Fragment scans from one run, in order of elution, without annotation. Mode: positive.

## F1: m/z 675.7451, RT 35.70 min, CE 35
**DOMINANT (over 50%)** 658.4714 / 654.9525
**INTERMEDIATE (10 to 50%)** 603.2075 / 598.2154

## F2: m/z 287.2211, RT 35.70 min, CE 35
**DOMINANT (over 50%)** 269.0764
**INTERMEDIATE (10 to 50%)** 256.1569 / 246.1644 / 241.2365 / 226.9881 / 224.8563 / 216.9305 / 198.8269 / 177.2061 / 169.1103

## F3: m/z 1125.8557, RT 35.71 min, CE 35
**DOMINANT (over 50%)** 1003.2573
**INTERMEDIATE (10 to 50%)** 363.3665
**MINOR (up to 10%)** 899.5563

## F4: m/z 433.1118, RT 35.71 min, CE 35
**DOMINANT (over 50%)** 271.1353
**MINOR (up to 10%)** 414.8592 / 387.0724

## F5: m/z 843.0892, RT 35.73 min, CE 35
**DOMINANT (over 50%)** 817.0824
**INTERMEDIATE (10 to 50%)** 825.1047 / 799.9543 / 787.4598 / 635.4819 / 602.6692 / 431.8616 / 275.9778
**MINOR (up to 10%)** 455.3596

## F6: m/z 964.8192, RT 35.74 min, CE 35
**DOMINANT (over 50%)** 921.7910
**INTERMEDIATE (10 to 50%)** 831.0098 / 752.0470

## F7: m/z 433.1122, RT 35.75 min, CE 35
**DOMINANT (over 50%)** 271.1559

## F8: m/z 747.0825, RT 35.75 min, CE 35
**DOMINANT (over 50%)** 332.9330
**INTERMEDIATE (10 to 50%)** 718.6215 / 659.1270

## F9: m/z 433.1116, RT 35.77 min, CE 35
**DOMINANT (over 50%)** 271.0955
**MINOR (up to 10%)** 414.8471

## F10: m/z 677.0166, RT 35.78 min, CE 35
**DOMINANT (over 50%)** 659.2003 / 649.5110 / 410.2672
**INTERMEDIATE (10 to 50%)** 641.1298 / 638.7502 / 630.6527 / 555.4138 / 505.0276 / 313.6689

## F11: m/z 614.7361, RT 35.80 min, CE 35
**DOMINANT (over 50%)** 608.6884 / 578.8261
**INTERMEDIATE (10 to 50%)** 595.9276 / 573.2172 / 569.9888 / 568.0492 / 520.8193 / 480.2341 / 437.2109

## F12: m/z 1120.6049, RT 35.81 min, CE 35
**DOMINANT (over 50%)** 1008.3907
**INTERMEDIATE (10 to 50%)** 810.8304 / 566.9698

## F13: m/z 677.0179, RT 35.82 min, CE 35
**DOMINANT (over 50%)** 655.3434
**INTERMEDIATE (10 to 50%)** 426.5569
**MINOR (up to 10%)** 573.0230

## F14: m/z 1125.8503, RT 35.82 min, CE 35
**DOMINANT (over 50%)** 595.2408 / 533.5994
**INTERMEDIATE (10 to 50%)** 1079.7034

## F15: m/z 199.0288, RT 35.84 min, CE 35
**DOMINANT (over 50%)** 157.8988
**INTERMEDIATE (10 to 50%)** 181.0792 / 155.1193 / 121.0979 / 108.0074 / 99.9527 / 97.0182 / 82.9708 / 79.0022 / 68.9063

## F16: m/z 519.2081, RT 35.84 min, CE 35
**DOMINANT (over 50%)** 503.0964 / 500.8874
**INTERMEDIATE (10 to 50%)** 509.4583 / 502.3795 / 477.9981 / 473.1676 / 471.6925 / 459.0759 / 388.1172 / 271.0879

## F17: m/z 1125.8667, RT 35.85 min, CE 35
**DOMINANT (over 50%)** 1107.9729
**INTERMEDIATE (10 to 50%)** 1119.9614

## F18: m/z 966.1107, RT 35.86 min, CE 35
**DOMINANT (over 50%)** 868.3453 / 783.0903 / 539.3835
**INTERMEDIATE (10 to 50%)** 532.0175 / 402.0266

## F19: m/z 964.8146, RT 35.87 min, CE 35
**DOMINANT (over 50%)** 928.6700 / 846.0264 / 548.1814

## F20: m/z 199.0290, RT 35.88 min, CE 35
**DOMINANT (over 50%)** 157.9731
**INTERMEDIATE (10 to 50%)** 181.0710 / 180.0200 / 111.0883 / 106.8930 / 100.0947 / 97.0555 / 94.9865 / 90.9742 / 70.9067

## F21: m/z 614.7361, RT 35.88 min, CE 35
**DOMINANT (over 50%)** 607.2794 / 603.2160 / 561.5644 / 556.9617 / 555.0535 / 527.1882 / 506.2781
**INTERMEDIATE (10 to 50%)** 586.9024 / 564.9113 / 474.2807

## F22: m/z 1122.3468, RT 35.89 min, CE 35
**DOMINANT (over 50%)** 990.1504
**INTERMEDIATE (10 to 50%)** 890.2654 / 878.0931 / 778.2547 / 766.9036 / 765.9232
**MINOR (up to 10%)** 1076.9698 / 991.0638 / 790.9484 / 554.9839

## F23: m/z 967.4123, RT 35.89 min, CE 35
**DOMINANT (over 50%)** 642.2115

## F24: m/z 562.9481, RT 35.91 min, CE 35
**DOMINANT (over 50%)** 559.5617 / 546.2650 / 533.2458 / 521.2054 / 383.2902
**INTERMEDIATE (10 to 50%)** 516.9979 / 453.5398 / 425.9272 / 256.9042

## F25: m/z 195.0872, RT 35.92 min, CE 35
**DOMINANT (over 50%)** 138.0344
**MINOR (up to 10%)** 177.1602 / 153.8380 / 153.0249 / 150.9731 / 132.9748 / 109.9614 / 89.1024

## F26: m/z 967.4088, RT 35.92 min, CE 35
**DOMINANT (over 50%)** 949.1274 / 948.5256
**INTERMEDIATE (10 to 50%)** 950.4218

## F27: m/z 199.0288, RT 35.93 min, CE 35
**DOMINANT (over 50%)** 181.0832 / 158.0187
**INTERMEDIATE (10 to 50%)** 164.1441 / 125.1482 / 110.9365 / 98.0132
**MINOR (up to 10%)** 128.0738 / 108.0892 / 107.0603 / 97.1263

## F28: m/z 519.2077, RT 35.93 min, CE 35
**DOMINANT (over 50%)** 501.0125 / 413.3362
**INTERMEDIATE (10 to 50%)** 514.8173 / 502.9681 / 488.7891

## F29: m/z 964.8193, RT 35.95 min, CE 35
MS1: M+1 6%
**DOMINANT (over 50%)** 928.0894
**INTERMEDIATE (10 to 50%)** 929.5826 / 833.1630
**MINOR (up to 10%)** 699.1062

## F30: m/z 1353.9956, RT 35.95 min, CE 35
**DOMINANT (over 50%)** 683.3903

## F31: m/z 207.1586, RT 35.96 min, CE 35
**DOMINANT (over 50%)** 151.0657
**INTERMEDIATE (10 to 50%)** 144.9469 / 132.9640 / 88.8831
**MINOR (up to 10%)** 192.2487 / 165.9355 / 160.9926 / 123.0923 / 101.0080 / 94.8780

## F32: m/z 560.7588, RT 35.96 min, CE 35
**DOMINANT (over 50%)** 551.3215 / 542.8542 / 541.9500 / 532.3495 / 524.2372 / 481.0275
**INTERMEDIATE (10 to 50%)** 514.9244 / 500.9348 / 471.0123 / 217.0726

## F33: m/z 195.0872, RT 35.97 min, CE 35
**DOMINANT (over 50%)** 137.9711
**MINOR (up to 10%)** 176.9451 / 174.0616 / 153.8801 / 153.0284 / 151.0690 / 133.0632

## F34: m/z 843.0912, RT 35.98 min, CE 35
**DOMINANT (over 50%)** 825.7601

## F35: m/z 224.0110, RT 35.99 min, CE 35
**DOMINANT (over 50%)** 207.1344 / 182.9169
**INTERMEDIATE (10 to 50%)** 177.9142
**MINOR (up to 10%)** 204.0791 / 181.1431 / 148.9034

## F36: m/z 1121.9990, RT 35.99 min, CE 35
**DOMINANT (over 50%)** 990.0161
**INTERMEDIATE (10 to 50%)** 990.8523 / 890.1127 / 879.1543 / 878.1873 / 765.9476
**MINOR (up to 10%)** 870.1602 / 790.2749 / 777.8114 / 677.9824

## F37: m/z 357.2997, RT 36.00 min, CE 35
**DOMINANT (over 50%)** 339.2581 / 335.8494
**INTERMEDIATE (10 to 50%)** 348.0227 / 316.1525 / 298.6912 / 169.8656
**MINOR (up to 10%)** 314.8525 / 313.8792 / 212.9294

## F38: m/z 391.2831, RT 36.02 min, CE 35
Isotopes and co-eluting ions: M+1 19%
**DOMINANT (over 50%)** 374.3957 / 167.0318 / 148.9767
**INTERMEDIATE (10 to 50%)** 347.1790 / 333.3278 / 280.2503 / 261.8259 / 261.1002 / 168.0709 / 149.9045

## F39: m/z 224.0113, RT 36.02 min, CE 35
**DOMINANT (over 50%)** 182.9635
**INTERMEDIATE (10 to 50%)** 207.1242
**MINOR (up to 10%)** 206.0628 / 153.1327

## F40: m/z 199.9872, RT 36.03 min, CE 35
**DOMINANT (over 50%)** 158.8777
**MINOR (up to 10%)** 181.8584 / 181.2090 / 164.1960 / 157.0913 / 112.0697 / 98.1101

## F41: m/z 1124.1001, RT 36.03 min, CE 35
**DOMINANT (over 50%)** 829.5599

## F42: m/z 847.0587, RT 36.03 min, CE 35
**DOMINANT (over 50%)** 830.6596 / 828.9500
**INTERMEDIATE (10 to 50%)** 782.6237 / 722.4146

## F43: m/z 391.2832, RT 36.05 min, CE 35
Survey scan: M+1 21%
**DOMINANT (over 50%)** 280.0711 / 148.9927
**INTERMEDIATE (10 to 50%)** 374.6736 / 347.0716 / 278.8300 / 261.8821 / 261.1974 / 168.0356 / 166.9285 / 150.1059

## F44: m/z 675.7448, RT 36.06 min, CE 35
**DOMINANT (over 50%)** 659.2422
**INTERMEDIATE (10 to 50%)** 657.9185 / 657.0742 / 646.9689 / 604.6541 / 210.9714
**MINOR (up to 10%)** 638.8035 / 629.3029 / 577.7831

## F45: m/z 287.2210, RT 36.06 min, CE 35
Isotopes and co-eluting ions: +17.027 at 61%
**DOMINANT (over 50%)** 269.1216
**INTERMEDIATE (10 to 50%)** 225.1027 / 215.2203 / 198.9812
**MINOR (up to 10%)** 251.2507 / 246.8352 / 226.2354 / 196.8362 / 188.9877 / 137.0755

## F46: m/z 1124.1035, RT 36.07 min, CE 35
**DOMINANT (over 50%)** 871.2737
**INTERMEDIATE (10 to 50%)** 893.6876 / 880.2046 / 595.2994

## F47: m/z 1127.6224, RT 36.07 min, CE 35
**DOMINANT (over 50%)** 1121.5969

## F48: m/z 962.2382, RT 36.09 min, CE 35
**DOMINANT (over 50%)** 905.5623 / 896.4763
**INTERMEDIATE (10 to 50%)** 362.8999
**MINOR (up to 10%)** 907.7332 / 503.9069

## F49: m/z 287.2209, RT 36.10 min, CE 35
**DOMINANT (over 50%)** 269.2445
**INTERMEDIATE (10 to 50%)** 270.1650 / 245.9382 / 240.9640 / 225.0121 / 213.1393 / 201.2566 / 175.1880
**MINOR (up to 10%)** 228.9364 / 216.1078

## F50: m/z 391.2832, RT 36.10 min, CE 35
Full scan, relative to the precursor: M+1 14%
**DOMINANT (over 50%)** 261.8157 / 260.9343
**INTERMEDIATE (10 to 50%)** 280.1034 / 278.9997 / 167.9764 / 150.1854 / 147.9337

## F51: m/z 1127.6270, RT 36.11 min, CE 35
**DOMINANT (over 50%)** 1065.3663

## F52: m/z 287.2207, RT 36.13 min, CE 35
**DOMINANT (over 50%)** 268.9510 / 245.2231 / 199.1483 / 174.9052
**INTERMEDIATE (10 to 50%)** 260.0916 / 259.1050 / 257.0330 / 251.1519 / 224.8266 / 148.9553

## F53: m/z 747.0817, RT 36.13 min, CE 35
**DOMINANT (over 50%)** 737.9835 / 708.9157 / 678.9725 / 673.3661 / 637.9001
**INTERMEDIATE (10 to 50%)** 710.7679 / 657.1284 / 390.8277 / 277.9992 / 195.7973

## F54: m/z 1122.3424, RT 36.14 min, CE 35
**DOMINANT (over 50%)** 990.0302
**INTERMEDIATE (10 to 50%)** 991.0083 / 970.0116 / 890.2861 / 878.2720 / 779.1577 / 778.2664 / 695.2618
**MINOR (up to 10%)** 790.6514 / 756.0390

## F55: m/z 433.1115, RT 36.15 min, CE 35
**DOMINANT (over 50%)** 271.1241
**MINOR (up to 10%)** 423.9193 / 415.3361 / 414.7170 / 299.1905

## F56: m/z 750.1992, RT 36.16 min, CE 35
**DOMINANT (over 50%)** 678.3046

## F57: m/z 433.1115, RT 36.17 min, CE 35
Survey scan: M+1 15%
**DOMINANT (over 50%)** 271.1346
**INTERMEDIATE (10 to 50%)** 105.8281

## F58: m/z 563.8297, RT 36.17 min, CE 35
**DOMINANT (over 50%)** 545.4400 / 491.9660 / 422.3156
**INTERMEDIATE (10 to 50%)** 544.5518 / 518.0829 / 513.4011 / 483.1073 / 463.9446 / 431.3318 / 251.0114

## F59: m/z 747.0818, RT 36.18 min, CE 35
**DOMINANT (over 50%)** 710.5474 / 561.0095
**INTERMEDIATE (10 to 50%)** 728.7685 / 701.0118 / 697.7158 / 693.2696 / 665.7186

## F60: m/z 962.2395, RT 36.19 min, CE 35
**DOMINANT (over 50%)** 943.6531 / 918.5994 / 839.1105
**INTERMEDIATE (10 to 50%)** 934.5252 / 923.7357

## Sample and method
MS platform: LTQ-FT (Thermo Fisher Scientific)
Sample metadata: blank injection
Dataset: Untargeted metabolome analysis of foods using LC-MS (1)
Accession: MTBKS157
